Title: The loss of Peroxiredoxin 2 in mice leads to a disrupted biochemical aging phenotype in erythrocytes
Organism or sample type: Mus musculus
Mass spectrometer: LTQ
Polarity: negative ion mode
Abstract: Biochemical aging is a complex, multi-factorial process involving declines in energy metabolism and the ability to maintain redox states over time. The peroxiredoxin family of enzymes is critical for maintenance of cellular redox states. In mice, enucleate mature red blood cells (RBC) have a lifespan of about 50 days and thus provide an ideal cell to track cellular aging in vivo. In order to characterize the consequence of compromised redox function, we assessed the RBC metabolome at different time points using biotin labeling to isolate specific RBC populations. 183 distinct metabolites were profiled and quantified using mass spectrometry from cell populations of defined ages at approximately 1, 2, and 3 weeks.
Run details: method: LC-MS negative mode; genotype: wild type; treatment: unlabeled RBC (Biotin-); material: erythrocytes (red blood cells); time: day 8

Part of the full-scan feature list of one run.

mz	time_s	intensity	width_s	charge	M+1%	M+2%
459.2	244	1.1e3	4	-	-	-
487.7	244	1.1e3	2	-	-	-
348.9	244	1.0e3	2	-	-	-
628.1	244	1.0e3	3	-	-	-
566.7	244	1.0e3	4	-	-	-
748.2	244	1.0e3	2	-	-	-
554.0	244	1.0e3	3	-	-	-
757.6	244	9.8e2	2	-	-	-
438.4	244	9.4e2	6	-	-	-
155.2	244	5.5e3	6	-	-	-
413.9	244	3.1e3	3	1	43	-
342.2	244	3.1e3	2	-	-	-
429.1	244	2.7e3	3	1	35	-
293.3	244	2.6e3	5	-	-	-
303.1	244	2.6e3	4	-	-	-
265.1	244	2.6e3	2	-	-	-
278.2	244	2.5e3	3	-	-	-
234.3	244	1.6e3	2	-	-	-
294.2	244	1.6e3	2	-	-	-
541.8	244	1.6e3	2	-	-	-
475.6	244	1.5e3	3	-	-	-
262.3	244	1.3e3	3	-	-	-
368.8	244	1.3e3	3	-	-	-
408.3	244	1.1e3	4	-	-	-
236.3	244	1.0e3	6	-	-	-
418.1	245	4.8e3	3	-	-	-
324.4	245	2.1e3	3	-	-	-
406.8	245	1.9e3	3	-	-	-
484.7	245	1.8e3	3	-	-	-
524.7	245	1.6e3	2	-	-	-
433.6	245	1.4e3	5	-	-	-
373.6	245	1.2e3	24	-	-	-
353.3	245	1.2e3	10	-	-	-
645.3	245	1.0e3	3	-	-	-
222.0	245	2.2e3	3	-	-	-
272.8	245	2.1e3	3	-	-	-
396.1	245	2.1e3	3	-	-	-
463.4	245	1.5e3	3	-	-	-
343.1	245	1.5e3	3	-	-	-
415.3	245	1.2e3	4	-	-	-
389.3	245	1.1e3	6	-	-	-
439.0	245	1.1e3	3	-	-	-
657.3	245	1.0e3	4	-	-	-
289.0	245	1.0e3	4	-	-	-
452.3	245	9.5e2	3	-	-	-
367.1	245	9.5e2	6	-	-	-
275.0	246	2.5e3	6	1	24	-
261.1	246	2.3e3	3	-	-	-
286.7	246	2.2e3	16	-	-	-
592.3	246	1.4e3	3	-	-	-
367.8	246	1.4e3	3	-	-	-
454.3	246	1.3e3	2	-	-	-
365.4	246	1.3e3	3	-	-	-
500.7	246	1.1e3	3	-	-	-
513.6	246	9.4e2	4	-	-	-
313.1	246	6.1e3	2	-	-	-
268.2	246	2.1e3	3	-	-	-
400.7	246	1.4e3	2	-	-	-
697.1	246	9.5e2	2	1	66	-
473.2	246	9.4e2	1	-	-	-
686.3	246	3.1e3	2	1	45	-
111.0	246	2.0e3	3	-	-	-
532.8	246	1.5e3	3	-	-	-
353.7	246	1.3e3	3	-	-	-
258.4	246	9.7e2	4	-	-	-
587.8	247	1.0e4	3	1	26	-
267.0	247	2.2e3	6	-	-	-
610.1	247	1.3e3	4	-	-	-
287.8	247	1.1e3	4	-	-	-
450.2	247	1.0e3	4	-	-	-
604.1	247	3.9e3	4	1	36	25
331.6	247	1.3e3	6	-	-	-
351.1	247	1.0e3	3	-	-	-
301.3	248	1.6e3	3	-	-	-
433.1	248	1.4e3	3	-	-	-
281.1	248	1.2e4	2	-	-	-
247.0	248	1.4e3	23	-	-	-
343.5	248	1.2e3	6	-	-	-
292.6	248	1.0e3	2	-	-	-
501.9	249	1.2e3	6	-	-	-
286.2	249	1.1e3	3	-	-	-
479.1	249	1.0e3	3	-	-	-
418.5	249	2.6e3	4	-	-	-
316.3	249	2.5e3	3	-	-	-
342.6	249	1.4e3	3	-	-	-
314.9	250	3.2e3	2	-	-	-
329.2	250	2.1e3	8	-	-	-
523.2	250	1.2e3	4	-	-	-
528.3	250	1.2e3	4	-	-	-
352.8	250	1.2e3	4	-	-	-
354.7	250	1.1e3	5	-	-	-
362.6	250	9.7e2	19	-	-	-
375.9	250	9.7e2	6	-	-	-
385.0	250	1.6e3	5	-	-	-
460.7	250	1.2e3	5	-	-	-
427.8	250	1.2e3	5	-	-	-
426.8	250	1.1e3	4	-	-	-
500.3	250	1.0e3	2	-	-	-
162.1	250	6.2e3	4	-	-	-
484.6	250	2.4e3	2	1	33	-
439.9	250	1.4e3	3	-	-	-
355.0	250	1.1e3	3	-	-	-
434.3	250	1.1e3	4	-	-	-
535.9	250	9.5e2	5	-	-	-
530.7	250	9.5e2	5	-	-	-
435.6	251	1.1e3	7	-	-	-
368.4	251	1.0e3	9	-	-	-
228.2	251	3.9e3	5	-	-	-
524.4	251	2.8e3	4	-	-	-
316.6	251	2.7e3	8	-	-	-
416.7	251	1.7e3	5	-	-	-
325.2	251	1.2e3	13	-	-	-
234.1	251	1.2e3	7	-	-	-
519.7	251	9.6e2	1	-	-	-
494.1	251	9.5e2	3	-	-	-
313.2	252	6.5e3	4	-	-	-
357.4	252	1.4e3	2	-	-	-
443.8	252	1.2e3	5	-	-	-
525.8	252	1.1e3	5	-	-	-
500.0	252	9.4e2	4	-	-	-
502.2	252	4.3e3	2	-	-	-
454.8	252	1.2e3	3	-	-	-
335.8	252	9.8e2	5	-	-	-
309.0	253	1.4e3	5	-	-	-
409.6	253	1.2e3	9	-	-	-
267.3	253	1.2e3	5	-	-	-
404.4	253	1.0e3	5	-	-	-
286.7	253	2.4e3	13	-	-	-
344.4	253	1.6e3	10	-	-	-
398.1	253	1.5e3	5	-	-	-
496.3	253	1.2e3	5	-	-	-
321.5	253	1.1e3	7	-	-	-
260.5	253	1.1e3	3	-	-	-
451.9	253	1.1e3	6	-	-	-
472.2	253	1.0e3	3	-	-	-
489.8	253	9.4e2	3	-	-	-
266.6	254	2.3e3	5	-	-	-
237.1	254	2.2e3	4	-	-	-
429.2	254	1.6e3	4	-	-	-
331.4	254	1.4e3	4	-	-	-
419.5	254	1.3e3	2	-	-	-
442.6	254	1.3e3	4	-	-	-
347.2	254	1.3e3	4	-	-	-
436.9	254	1.1e3	10	-	-	-
448.9	254	9.8e2	6	-	-	-
414.2	254	1.4e3	6	-	-	-
462.7	254	1.3e3	6	-	-	-
432.7	254	1.2e3	7	-	-	-
501.1	254	1.1e3	5	-	-	-
353.2	254	1.1e3	3	-	-	-
586.3	254	1.1e3	2	-	-	-
392.1	254	1.0e3	5	-	-	-
488.6	254	9.4e2	5	-	-	-
495.6	255	1.4e3	3	-	-	-
503.4	255	1.3e3	5	-	-	-
452.8	255	1.0e3	3	-	-	-
514.4	255	1.0e3	3	-	-	-
545.9	255	1.2e3	5	-	-	-
534.8	255	1.1e3	4	-	-	-
337.3	255	1.0e3	6	-	-	-
282.3	256	2.0e3	19	-	-	-
364.4	256	1.5e3	6	-	-	-
394.2	256	1.4e3	4	-	-	-
504.6	256	1.3e3	7	-	-	-
348.5	256	1.2e3	15	-	-	-
308.2	256	9.4e2	10	-	-	-
392.7	256	1.7e3	5	-	-	-
480.7	256	1.4e3	5	-	-	-
352.5	256	1.4e3	6	-	-	-
355.8	256	1.3e3	7	-	-	-
224.2	256	1.3e3	11	-	-	-
367.8	256	1.3e3	7	-	-	-
460.3	256	1.2e3	3	-	-	-
402.8	256	1.0e3	3	-	-	-
464.5	256	9.5e2	3	-	-	-
506.9	256	9.3e2	10	-	-	-
253.1	256	1.2e4	2	-	-	-
314.5	256	2.0e3	5	-	-	-
396.6	256	1.7e3	6	-	-	-
399.5	256	1.1e3	7	-	-	-
401.8	256	1.1e3	4	-	-	-
589.4	256	9.8e2	2	-	-	-
359.2	256	9.7e2	5	-	-	-
458.4	257	1.2e3	3	-	-	-
415.7	257	1.1e3	3	-	-	-
564.6	257	1.1e3	7	-	-	-
373.4	257	9.7e2	7	-	-	-
377.0	257	9.4e2	7	-	-	-
197.1	257	4.0e3	3	-	-	-
250.2	257	2.0e3	7	-	-	-
345.5	257	1.9e3	5	-	-	-
439.6	257	1.8e3	7	-	-	-
309.2	257	1.5e3	4	-	-	-
291.2	257	1.4e3	7	-	-	-
329.5	257	1.3e3	5	-	-	-
357.6	257	1.2e3	5	-	-	-
442.0	257	1.2e3	11	-	-	-
384.8	257	1.2e3	12	-	-	-
358.6	257	1.1e3	6	-	-	-
612.9	257	1.1e3	4	-	-	-
